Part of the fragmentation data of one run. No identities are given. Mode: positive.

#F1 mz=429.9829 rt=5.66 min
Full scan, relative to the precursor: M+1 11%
strong (>30%): 128.9569
medium (5-30%): 120.0036 234.9278 235.9348 250.9511 265.9699 278.9996
weak (<5%): 129.9531 144.9358 164.0345 187.8981 208.9604 209.9814 214.0166 225.8263 247.9701 250.1592 258.9303 261.9331 274.9114 302.1096 303.9788 309.9868 310.1526 311.2525 316.9312 331.9463 341.2307

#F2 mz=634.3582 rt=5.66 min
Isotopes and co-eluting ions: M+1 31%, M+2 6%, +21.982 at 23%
strong (>30%): 634.3605
weak (<5%): 398.2339

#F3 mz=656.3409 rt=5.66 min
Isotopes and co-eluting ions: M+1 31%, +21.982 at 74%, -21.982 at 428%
strong (>30%): 634.3605 656.3448
weak (<5%): 128.9569 468.9586 491.2610 534.9434 639.3186

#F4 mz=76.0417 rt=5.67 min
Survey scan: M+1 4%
strong (>30%): 42.0239 43.0072
medium (5-30%): 40.0560 40.9135 43.9785 45.0087 45.4340 47.0172 48.9033 49.0538 50.0331 51.9528 54.0109 56.5234 56.7953 57.1538 58.7823 59.0185 59.6095 61.8922 62.4384 62.8768 63.1233 63.9624 64.3654 68.6478 68.7829 76.0446

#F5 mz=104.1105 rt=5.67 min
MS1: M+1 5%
strong (>30%): 58.0658 60.0824
medium (5-30%): 43.0192 44.0512 45.0342 104.1089
weak (<5%): 42.0276 47.0056 47.9371 50.9357 52.9226 56.0468 57.8946 58.9581 59.0747 59.9757 61.0712 63.9073 65.9376 66.0986 69.0805 69.9193 73.0273 75.9368 77.0887 78.9794 79.0881 101.0656

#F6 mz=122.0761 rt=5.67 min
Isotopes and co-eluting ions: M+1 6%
strong (>30%): 42.0349
medium (5-30%): 54.0346 81.0460
weak (<5%): 52.0197 56.0510 78.0355 80.0559 105.0430 122.0754

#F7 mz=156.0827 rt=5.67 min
strong (>30%): 83.0625 93.0468 110.0740
medium (5-30%): 56.0500 81.0448 82.0550 95.0625 96.0586
weak (<5%): 42.0349 54.0367 66.0369 68.0529 69.0489 72.0840 85.0804 97.0625 111.0626

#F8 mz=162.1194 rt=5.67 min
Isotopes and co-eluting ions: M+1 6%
strong (>30%): 43.0192 60.0824 85.0311 102.0940 103.0419
medium (5-30%): 44.0503 57.0349 58.0669 59.0747 162.1196
weak (<5%): 41.0395 45.0568 61.0295

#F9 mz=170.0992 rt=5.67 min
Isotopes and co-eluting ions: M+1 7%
strong (>30%): 83.0625 124.0914
medium (5-30%): 56.0510 68.0506 81.0460 96.0710 97.0792 109.0795
weak (<5%): 41.0404 67.0411 82.0677 93.0468 95.0625 107.0634 125.0749

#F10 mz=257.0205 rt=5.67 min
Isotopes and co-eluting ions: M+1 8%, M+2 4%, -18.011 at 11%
strong (>30%): 83.0638 110.0740 120.0067 124.0883
medium (5-30%): 56.0510 62.9849 67.0434 68.0529 81.0448 82.0741 93.0522 95.0639 96.0710 97.0778 98.9785 109.0781 117.9983 125.0561 141.9867 190.0406 195.0130 200.0576
weak (<5%): 165.0873 166.0602 168.0292 169.1331 171.8508 173.0578

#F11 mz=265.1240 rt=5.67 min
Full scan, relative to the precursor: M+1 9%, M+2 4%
strong (>30%): 122.0754
medium (5-30%): 81.0473 144.0523
weak (<5%): 42.0349

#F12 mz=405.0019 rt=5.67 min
strong (>30%): 122.0754
medium (5-30%): 128.9585 144.0540
weak (<5%): 81.0460 113.0322

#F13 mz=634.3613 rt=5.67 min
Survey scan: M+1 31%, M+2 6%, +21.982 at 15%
strong (>30%): 634.3605

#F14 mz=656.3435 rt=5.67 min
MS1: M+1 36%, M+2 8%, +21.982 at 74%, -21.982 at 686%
strong (>30%): 634.3534 656.3412
weak (<5%): 448.9086 469.2691 477.9243 491.2672 574.9496 614.3137 638.3347 639.3115

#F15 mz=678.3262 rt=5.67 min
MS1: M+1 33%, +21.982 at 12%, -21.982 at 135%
strong (>30%): 678.3229
medium (5-30%): 656.3484
weak (<5%): 128.9601 494.9809 534.2609 534.9303 535.3334 634.3746 647.3030 648.3010 660.3185 676.2528

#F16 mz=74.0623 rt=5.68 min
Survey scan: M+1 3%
strong (>30%): 42.0385 43.9403 45.0351 45.4293 46.0728 52.0714 53.0137 54.0078 55.5252 55.7589 55.8976 56.0584 56.3439 57.0137 57.1198 57.2229 57.8561 59.1233 59.4891 60.3060 61.0207 62.2953 62.4307 63.3244 63.7961 64.5459 65.0663 65.6344

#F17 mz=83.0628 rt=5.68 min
strong (>30%): 42.0358
medium (5-30%): 56.0511 83.0663
weak (<5%): 40.0196 41.0188 41.9147 43.0422 47.0770 53.0649 54.0346 55.0111 55.9249 60.0421 61.0394 63.9983 66.0358 69.9323 74.1013 74.9007 75.8744 76.0398 77.9822 78.0852 79.8800

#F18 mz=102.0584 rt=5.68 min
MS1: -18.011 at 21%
strong (>30%): 56.0521 58.0669
medium (5-30%): 41.0377 42.0367 43.0579 59.0736 61.0306
weak (<5%): 40.0436 44.0130 46.0299 46.9816 49.0075 50.0550 50.9047 53.0198 55.0435 56.9288 57.8946 61.9099 68.8844 70.0699 72.0470 73.9925 81.1131 81.8807 82.9588 87.0753 88.9965

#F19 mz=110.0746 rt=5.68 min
strong (>30%): 56.0511 66.0381 81.0498 83.0599 93.0468
medium (5-30%): 40.9549 42.9123 44.9559 46.0118 49.0607 55.0716 56.8917 59.0779 60.0716 60.9033 63.0519 67.0469 69.0466 70.0216 74.0674 80.0182 80.9259 82.0550 82.8807 87.0451 90.0563 91.9142 96.9089

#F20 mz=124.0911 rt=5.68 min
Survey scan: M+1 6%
strong (>30%): 42.0340
weak (<5%): 41.9083 43.0385 56.0511 68.0506 69.0466 80.0534 81.0498 82.0537 83.0625 95.0639 96.0696 107.0663 124.0899

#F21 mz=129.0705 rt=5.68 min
strong (>30%): 83.0625
medium (5-30%): 56.0511 61.9751 66.0358 84.9651
weak (<5%): 43.0413 54.0346 62.9838

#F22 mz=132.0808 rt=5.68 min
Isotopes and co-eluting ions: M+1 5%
strong (>30%): 44.0503 68.0506
medium (5-30%): 41.0395 43.0293 83.0612 86.0619 90.0550
weak (<5%): 42.0376 56.0532 58.0669 62.9292 66.0346 69.0454 72.0566 84.9612 87.0596 132.0829

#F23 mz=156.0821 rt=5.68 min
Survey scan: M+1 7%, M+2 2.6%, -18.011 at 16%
strong (>30%): 83.0625 96.0586 110.0755
medium (5-30%): 56.0500 68.0518 69.0454 82.0563 93.0495 95.0639
weak (<5%): 41.0413 42.0358 54.0346 66.0358 72.0804 74.0239 81.0473 86.0619 90.0683 97.0695 111.0582 138.0704

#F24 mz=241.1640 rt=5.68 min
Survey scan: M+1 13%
strong (>30%): 241.1638
medium (5-30%): 58.0669 83.0638 84.0839 96.0613 98.9813 110.0755 128.1109 144.1012 196.1019
weak (<5%): 68.0460 69.0443 70.0710 71.0426 81.0359 93.0482 95.0585 98.0982 100.1100 114.0551 116.1160 116.9869 126.0971 131.8262 138.0721 138.9719 168.1094 178.0949

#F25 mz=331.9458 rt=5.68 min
strong (>30%): 128.9585
medium (5-30%): 181.9813
weak (<5%): 46.0661 70.0675 120.0067 141.9951 158.0937 164.0345 203.1606 241.1703 314.2076

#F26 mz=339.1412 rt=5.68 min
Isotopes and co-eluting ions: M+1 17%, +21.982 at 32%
strong (>30%): 128.9569 309.1289 339.1364
medium (5-30%): 120.0083 160.0043 185.0675 195.0857 205.0681 252.1125 282.1234 322.3736
weak (<5%): 45.0568 62.9793 70.0687 73.9357 116.0569 138.0572 140.8853 141.9901 144.9308 146.9920 164.0291 167.0451 198.0175 209.8980 211.9759 217.0662 220.8321

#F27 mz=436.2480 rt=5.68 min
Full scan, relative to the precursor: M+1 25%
strong (>30%): 436.2521
medium (5-30%): 115.0945 120.0852 128.9585 272.1409 287.1618 304.1920 329.9675 339.1468 362.7060 401.2152 419.2263
weak (<5%): 68.8949 70.0699 141.9918 164.0291 175.1347 185.0961 230.1275 234.9235 242.1337 245.1368 247.9613 265.9768 289.1754 347.9877 377.1966 379.2328

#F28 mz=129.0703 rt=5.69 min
strong (>30%): 83.0638
medium (5-30%): 56.0511 61.9763 66.0358 84.9664

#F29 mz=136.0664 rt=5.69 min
strong (>30%): 83.0625 119.0403
medium (5-30%): 56.0542 61.9763 65.0165 66.0358 67.0285 84.9703 91.0593 92.0329 109.0135 136.0648
weak (<5%): 40.0196 42.0331 49.9367 50.9709 54.0667 55.0257 57.9695 58.9430 60.8880 61.0394 62.9827 64.9077 77.0418 94.0472 120.0822 131.9198

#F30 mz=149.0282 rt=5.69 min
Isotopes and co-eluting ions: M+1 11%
strong (>30%): 62.9827 65.0425 74.0106 75.0041 89.0257 93.0400 121.0296
medium (5-30%): 40.9819 41.9265 43.0210 44.0242 44.9126 45.0342 46.9999 71.0165 80.0283 88.0339 102.0046 103.0362 105.0416 110.0637 112.9352 119.0096 126.1381 131.8730 136.0631 146.8421 149.0317

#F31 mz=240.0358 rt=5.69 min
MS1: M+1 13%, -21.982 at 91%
strong (>30%): 128.9553 138.9735 153.0056
medium (5-30%): 43.0044 65.0403 69.8959 85.0286 113.9920 151.0631 151.9505 157.9789 158.8190 159.0086 159.9368 162.0534 162.8990 163.0945 164.9285 165.0459 165.9987 168.9176 171.0522 175.8626 180.1130 199.9106 204.0711 233.1326 235.8938

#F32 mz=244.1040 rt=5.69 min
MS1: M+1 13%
strong (>30%): 72.0828
weak (<5%): 42.0331 44.0484 57.0572 64.0051 70.0699 71.0544 73.0369 82.9998 84.0517 90.0923 92.0612 101.0176 110.0755 111.0775 121.0049 129.0240 143.0589 149.9407 153.8848 154.0277 154.9763 157.0141 158.0920 162.0588 163.0981 172.9414 202.1683

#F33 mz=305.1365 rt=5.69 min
strong (>30%): 120.0067 164.0363
medium (5-30%): 62.9838 72.0852 110.0755 112.0914 128.9633 150.0646 156.0822 190.0523 199.0948 214.1071 226.1073 232.1124 243.1364 244.1191 261.1423 270.0976
weak (<5%): 83.0599 86.9363 95.0585 98.9002 104.9883 113.9050 122.0584 124.0633 139.0498 142.9227

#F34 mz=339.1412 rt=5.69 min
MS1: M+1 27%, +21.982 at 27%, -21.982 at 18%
strong (>30%): 252.1080 282.1116 339.1390
medium (5-30%): 62.9827 120.0098 164.0327 195.0798 256.9780 309.1363
weak (<5%): 76.0483 88.9037 98.0467 98.9771 100.9880 134.9817 144.9308 146.9784 152.0753 176.0733 185.0598 189.2201 196.0074 197.9858 208.1142 215.0005 239.8996 251.1249 277.0594

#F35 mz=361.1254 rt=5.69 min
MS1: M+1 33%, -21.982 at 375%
strong (>30%): 128.9569 331.1173 339.1364
medium (5-30%): 70.0663 76.0410 120.0129 124.0116 130.9612 144.0068 146.9801 151.0614 156.0471 157.9648 159.0033 173.0449 174.1596 177.0107 181.1273 185.1325 189.0751 192.9618 213.1253 217.0662 232.7894 243.1057 248.1672 313.1000 343.1129

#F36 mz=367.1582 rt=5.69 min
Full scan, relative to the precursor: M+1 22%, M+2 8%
strong (>30%): 122.0724 228.0748
medium (5-30%): 128.9569 182.0742 210.0630 246.0905
weak (<5%): 62.9838 69.0805 81.0511 104.9696 120.0083 124.0883 124.8817 132.1605 136.0844 139.8364 140.0908 141.9868 144.0473 152.0648 159.8053 161.0727 164.0381 171.1938 176.1423 178.1006 183.8802 361.1259

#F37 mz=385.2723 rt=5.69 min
strong (>30%): 70.0640 128.9537 157.1163 228.0854 385.2666
medium (5-30%): 60.0574 62.9793 71.0852 87.0805 112.0959 122.0770 141.1123 144.0456 175.1235 182.0666 195.1269 210.0630 220.9867 229.1628 246.0883 255.1519 272.1780 295.2098 303.0827 326.2128 349.2498 367.2514 368.2459

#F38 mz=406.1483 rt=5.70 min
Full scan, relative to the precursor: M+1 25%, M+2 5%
strong (>30%): 406.1452
medium (5-30%): 126.0576 128.9553 196.9648 203.1145 204.0931 208.0655 217.9740 262.0128 299.9786 305.1021 308.8966 385.2639 388.1297
weak (<5%): 60.0356 87.8758 104.9797 113.8645 116.0736 120.0036 127.0489 132.0022 144.0726 147.0806 151.9072 153.0039 168.0639 191.0028

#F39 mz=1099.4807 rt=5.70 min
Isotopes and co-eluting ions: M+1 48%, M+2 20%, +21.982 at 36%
strong (>30%): 1099.4849
medium (5-30%): 128.9569 342.1478 374.0072 406.1481 1096.0485
weak (<5%): 162.8918 163.0120 176.0602 196.9254 209.7576 212.0639 228.7460 314.9878 318.9485 399.4914 405.2083 420.3781 432.0529 432.8186 447.3677 453.5509 486.1597 524.3158 532.0610 534.1832 552.1577 555.9255

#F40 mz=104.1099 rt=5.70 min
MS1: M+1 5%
strong (>30%): 58.0659 60.0825
medium (5-30%): 42.0359 43.0183 44.0531 45.0361 71.0770 104.1133
weak (<5%): 40.0623 40.9370 48.9427 49.9755 50.9689 52.0106 53.9697 54.9122 56.0017 56.9140 57.0562 57.9001 58.9398 59.0769 59.9062 60.9144 66.9308 68.9661 69.9629 88.0802

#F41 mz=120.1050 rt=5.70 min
strong (>30%): 56.0511
medium (5-30%): 57.0339 58.0659 59.0748 74.0615 102.0927
weak (<5%): 43.0201 46.0299

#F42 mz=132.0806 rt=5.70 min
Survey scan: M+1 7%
strong (>30%): 44.0503 68.0507
medium (5-30%): 41.0404 43.0312 56.0501 58.0659 86.0607 90.0577
weak (<5%): 42.0359 43.9236 57.0350 62.9304 69.0701 72.0567 74.0627 87.0544

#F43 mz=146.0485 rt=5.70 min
strong (>30%): 41.0377 45.0342 58.0670 62.9281 72.0829 86.0620 115.0314 128.0347 146.0497
medium (5-30%): 43.0211 44.0485 52.9892 54.9497 58.9970 68.0565 69.0374 82.0691 87.0452 100.0806 101.0248 105.0461 106.9981 107.9860 109.0694 111.0598 112.0499 113.0294 135.0815

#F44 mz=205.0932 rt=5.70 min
strong (>30%): 56.0448 57.0520 62.9281 78.0990 84.0479 85.0312 86.0359 100.0188 115.0298 118.0459 118.9898 128.0379 130.0638 141.1676 141.9903 143.0170 144.0879 145.8647 146.0684 186.9153 187.8618
medium (5-30%): 131.9797 134.8382 136.0567 137.1819 139.9313 140.1758 147.8949

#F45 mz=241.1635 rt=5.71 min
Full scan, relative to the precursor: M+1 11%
strong (>30%): 98.9758 241.1619
medium (5-30%): 58.0670 70.0664 84.0814 128.1110 144.1065 196.1021 214.0005
weak (<5%): 43.0404 55.0550 57.8958 59.0597 96.0628 98.1025 100.1172 114.0567 116.0737 116.9779 149.1143 152.1084 152.9849 168.1023 168.8941 196.9650 213.1625 223.1461 223.9741

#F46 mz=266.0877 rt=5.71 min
strong (>30%): 122.0756 123.0776
medium (5-30%): 72.0829 81.0462 82.0500 128.9555 144.0525 145.0528
weak (<5%): 42.0359 114.0417 241.1619

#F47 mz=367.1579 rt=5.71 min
strong (>30%): 122.0756 228.0772
medium (5-30%): 123.0776 144.0508 182.0706 210.0632 246.0842
weak (<5%): 72.0865 81.0474 128.9587 145.0562 151.0546 176.1500 177.1063 213.1317 244.1655

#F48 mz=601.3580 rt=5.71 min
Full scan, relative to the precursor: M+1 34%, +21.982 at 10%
strong (>30%): 228.0814 407.2340
medium (5-30%): 120.0053 122.0756 128.9571 136.1125 143.9277 153.9704 160.0703 164.0365 165.0027 177.0502 179.1282 182.0706 186.9403 195.1134 210.0612 213.1379 215.9787 234.9217 244.9061 246.0952 252.7961 310.1828 399.2616 437.9097 480.0042 504.3147

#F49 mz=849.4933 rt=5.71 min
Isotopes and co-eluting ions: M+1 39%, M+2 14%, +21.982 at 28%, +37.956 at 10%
strong (>30%): 849.5031
medium (5-30%): 407.2454 407.8838 410.9036 601.3494 829.0569
weak (<5%): 168.7900 209.0460 226.2069 237.9622 257.1292 288.0392 308.8007 312.2008 384.4482 427.4445 437.8979 449.2637 451.0588 452.8125 476.8871 497.5991 548.1204 549.5658 565.4167 580.7443 598.7158 601.1943

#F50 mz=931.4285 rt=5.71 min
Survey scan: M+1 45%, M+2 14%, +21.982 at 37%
strong (>30%): 931.4267
weak (<5%): 81.0474 231.7723 274.7277 309.8908 314.2951 329.0037 334.3272 355.8498 357.2881 402.7682 413.6659 689.3528 689.7920 700.3590 715.2886 739.0112 739.3627 746.1459 763.6761 772.2559 781.2999 782.8877 789.7368 795.3986 808.1644 809.9593 849.4990

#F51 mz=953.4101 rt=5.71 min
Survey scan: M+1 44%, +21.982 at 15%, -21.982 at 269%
strong (>30%): 931.4310 953.4164
weak (<5%): 154.1396 159.8215 213.9881 242.2084 254.2393 271.3373 276.0734 277.9119 279.8504 304.7663 307.1704 312.8542 314.1332 327.9008 329.6693 333.2668 519.9619 623.4080 667.3732 670.1789 683.7776 695.3211 702.6929 706.9052 788.7025 796.5087

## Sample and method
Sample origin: Homo sapiens
Acquired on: ABI Sciex 6600 TripleTOF
Preparation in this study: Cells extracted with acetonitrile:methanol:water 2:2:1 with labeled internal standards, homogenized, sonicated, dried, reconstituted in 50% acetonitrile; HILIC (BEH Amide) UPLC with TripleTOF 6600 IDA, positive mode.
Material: breast cancer cells
Strain: MCF-7
Genotype: YEATS4 knockdown
This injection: sample source: MCF-7 cell
Study: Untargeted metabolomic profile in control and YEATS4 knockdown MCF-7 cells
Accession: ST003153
